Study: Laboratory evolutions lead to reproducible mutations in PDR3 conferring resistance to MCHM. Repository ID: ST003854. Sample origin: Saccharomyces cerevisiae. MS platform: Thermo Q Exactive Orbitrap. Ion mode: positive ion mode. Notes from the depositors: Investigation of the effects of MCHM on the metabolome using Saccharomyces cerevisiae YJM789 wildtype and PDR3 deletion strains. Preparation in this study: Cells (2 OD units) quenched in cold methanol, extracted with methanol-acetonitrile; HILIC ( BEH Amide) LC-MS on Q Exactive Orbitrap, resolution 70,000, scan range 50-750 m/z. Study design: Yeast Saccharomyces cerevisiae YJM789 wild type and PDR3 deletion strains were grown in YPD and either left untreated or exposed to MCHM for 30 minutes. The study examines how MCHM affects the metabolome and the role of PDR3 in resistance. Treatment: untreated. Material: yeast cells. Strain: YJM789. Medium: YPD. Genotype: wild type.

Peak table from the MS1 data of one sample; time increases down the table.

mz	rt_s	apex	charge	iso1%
252.637	161	8.9e5	-	-
188.121	161	5.7e5	-	-
209.619	161	5.7e5	-	-
375.224	161	5.6e5	-	-
203.601	161	5.1e5	-	-
306.677	161	5.0e5	-	-
655.378	161	4.8e5	-	-
374.240	161	4.8e5	-	-
199.624	161	4.8e5	-	-
177.102	161	4.8e5	-	-
235.142	161	3.8e5	-	-
313.187	161	3.6e5	-	-
261.037	161	3.1e5	-	-
335.188	161	2.8e5	-	-
384.188	161	2.7e5	-	-
216.632	161	2.4e5	-	-
375.236	161	2.4e5	-	-
295.151	161	2.3e5	-	-
266.640	161	2.1e5	-	-
222.614	162	1.8e6	-	-
146.081	162	1.4e6	-	-
324.172	162	1.4e6	-	-
347.229	162	1.2e6	-	-
644.337	162	1.2e6	-	-
192.598	162	1.1e6	-	-
237.619	162	1.1e6	-	-
134.574	162	8.1e5	-	-
584.341	162	7.7e5	-	-
114.563	162	5.5e5	-	-
406.225	162	5.4e5	-	-
444.220	162	4.5e5	-	-
194.619	162	4.1e5	-	-
198.088	162	4.0e5	-	-
664.828	162	3.8e5	-	-
259.141	162	3.8e5	-	-
274.158	162	3.3e5	-	-
100.076	162	2.2e5	-	-
361.209	162	2.1e5	-	-
208.629	162	1.9e5	-	-
432.245	163	1.5e6	-	-
601.790	163	1.4e6	2	66
279.666	163	1.3e6	-	-
238.640	163	1.0e6	-	-
194.632	163	1.0e6	-	-
554.305	163	9.5e5	-	-
232.603	163	9.4e5	-	-
280.638	163	6.9e5	-	-
107.554	163	5.4e5	-	-
230.630	163	4.6e5	-	-
143.118	163	4.5e5	-	-
238.148	163	4.4e5	-	-
259.645	163	4.2e5	-	-
388.256	163	2.5e5	-	-
127.039	163	2.5e5	-	-
251.156	163	2.4e5	-	-
129.074	163	2.3e5	-	-
324.154	163	1.9e6	-	-
342.177	163	1.4e6	-	-
419.213	163	1.3e6	-	-
308.669	163	1.3e6	-	-
350.685	163	1.0e6	-	-
313.630	163	8.4e5	-	-
338.177	163	6.6e5	-	-
245.648	163	5.5e5	-	-
195.111	163	5.5e5	-	-
185.614	163	4.8e5	-	-
420.733	163	4.8e5	-	-
526.299	163	4.3e5	-	-
245.169	163	4.3e5	-	-
294.671	163	4.3e5	-	-
662.838	163	3.2e5	-	-
171.593	163	2.6e5	-	-
446.736	164	2.5e6	2	52
333.213	164	2.5e6	1	17
151.097	164	2.0e6	2	14
263.653	164	1.7e6	-	-
597.336	164	1.6e6	1	27
400.231	164	1.4e6	-	-
322.181	164	1.3e6	-	-
236.150	164	9.5e5	-	-
202.629	164	9.5e5	-	-
181.108	164	7.6e5	-	-
220.113	164	7.4e5	-	-
196.095	164	7.1e5	-	-
690.344	164	7.0e5	-	-
223.142	164	6.1e5	-	-
216.135	164	5.2e5	-	-
259.153	164	4.6e5	-	-
202.624	164	3.9e5	-	-
265.140	164	3.9e5	-	-
401.688	164	3.2e5	-	-
178.071	164	3.2e5	-	-
404.251	164	2.6e5	-	-
187.108	164	2.3e5	-	-
290.146	165	2.5e6	1	14
107.555	165	2.3e6	-	-
123.582	165	1.7e6	-	-
129.066	165	1.3e6	-	-
128.068	165	1.3e6	-	-
193.624	165	1.2e6	-	-
